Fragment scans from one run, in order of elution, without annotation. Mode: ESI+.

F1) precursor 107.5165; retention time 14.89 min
84.0148:999 86.0044:492 104.0161:477 93.0219:462 76.9998:447 96.0101:418 102.0219:403

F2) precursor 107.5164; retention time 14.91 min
93.0192:999 95.0110:640 99.0026:449 79.0209:382 84.0158:359 105.0239:314 87.0060:303 86.0065:292 90.9449:292 105.0002:213 97.9497:180

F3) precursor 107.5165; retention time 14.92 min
96.0078:999 93.0206:744 86.0052:656 95.0078:470 87.0028:225 99.9462:196

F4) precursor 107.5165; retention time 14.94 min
79.9382:999 97.9860:755 105.0306:733 84.0146:710 86.0080:666 87.0039:577

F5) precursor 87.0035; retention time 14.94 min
87.0028:999 84.0118:103

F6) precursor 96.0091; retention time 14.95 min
87.0036:999 96.0092:555 86.0070:482 90.9467:382 77.9960:70 94.0608:56 81.9386:53 93.0152:41 77.0000:39 78.0337:31 86.0471:30 87.0474:26 86.9335:14

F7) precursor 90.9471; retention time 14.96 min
87.0034:999 90.9469:212 88.0222:88 77.9991:73 79.0201:47 81.9358:34 88.0044:30 82.9955:23

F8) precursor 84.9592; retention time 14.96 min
84.9585:999 81.9319:333

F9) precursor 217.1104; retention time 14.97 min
151.9355:999 79.0218:896 194.9842:749 195.9702:587 174.9957:529 142.0492:485 202.9275:455 211.8904:426 152.9636:382 155.9310:382 177.9674:382 153.9409:367 190.9049:367 196.9638:338 148.0059:323 175.9612:294 198.8933:294 130.9173:279

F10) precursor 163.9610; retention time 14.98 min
84.9591:999 102.9706:189 159.9614:105 131.9716:103 162.0089:100 109.0731:83 123.0269:83 148.9731:81 118.9450:78 142.9680:76 122.9778:71 128.9554:69 90.9411:66 104.9051:66 125.9792:66 113.9683:64 115.9599:64 140.9693:64

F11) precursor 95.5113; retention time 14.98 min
87.0027:999 86.0058:440 90.9475:412 75.9454:280 88.9521:270 81.9382:197 93.9438:128

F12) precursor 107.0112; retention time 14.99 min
87.0032:999 96.0069:583 95.0104:416 86.0089:362 100.9429:275 77.0380:229 94.0101:229 90.9471:191 77.9950:122 93.0169:122 77.0015:107 105.0126:107 81.9383:103 99.9440:103 90.9014:95 99.8879:92 77.9396:69

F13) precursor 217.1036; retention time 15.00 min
217.1040:999 133.9257:130 215.0857:127 195.0195:119 152.9627:103 194.9421:101 196.9501:101 168.9306:92 176.9755:82 149.0103:80 151.9364:78 147.9861:70 97.9690:66 133.9579:66 138.9507:64 204.9515:60 157.9509:58 190.9509:56

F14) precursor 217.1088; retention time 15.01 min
113.9605:999 151.9366:891 215.0921:675 191.9700:648 79.0201:621 84.9636:567 90.9469:553 215.1214:527 177.0067:445 178.9468:432 196.0234:432 131.9744:419 148.9071:405 174.9575:392 211.2007:378 96.0425:337 134.9164:324 211.0134:324

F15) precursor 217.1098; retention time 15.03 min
151.9389:999 133.9268:743 215.0902:743 171.1001:487 213.9471:438 184.9552:414 176.9740:365 81.0343:341 195.9728:341 90.8999:329 134.9562:317 174.9490:304 105.0355:280 148.9810:280 195.0064:280 92.9507:268 177.0054:256 214.9351:256

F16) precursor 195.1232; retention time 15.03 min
135.0419:999 170.9711:721 152.9632:699 173.9844:699 156.9632:588 164.9850:555 154.9705:488 155.9747:422 107.0480:388 150.0732:377 153.0106:366 195.1267:355 133.0892:344 111.9862:333 152.1150:333 150.9869:322 180.9194:322 102.9496:311

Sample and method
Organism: Mus musculus
Mass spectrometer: Bruker impact HD (Q-TOF)
Preparation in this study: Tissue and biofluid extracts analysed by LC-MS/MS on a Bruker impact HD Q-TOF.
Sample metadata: time: embryonic day 17.5
Title: Maternal and fetal metabolites during MIA (mouse) E17.5
Keywords: Microbiome, pregnancy, fetomaternal
Accession: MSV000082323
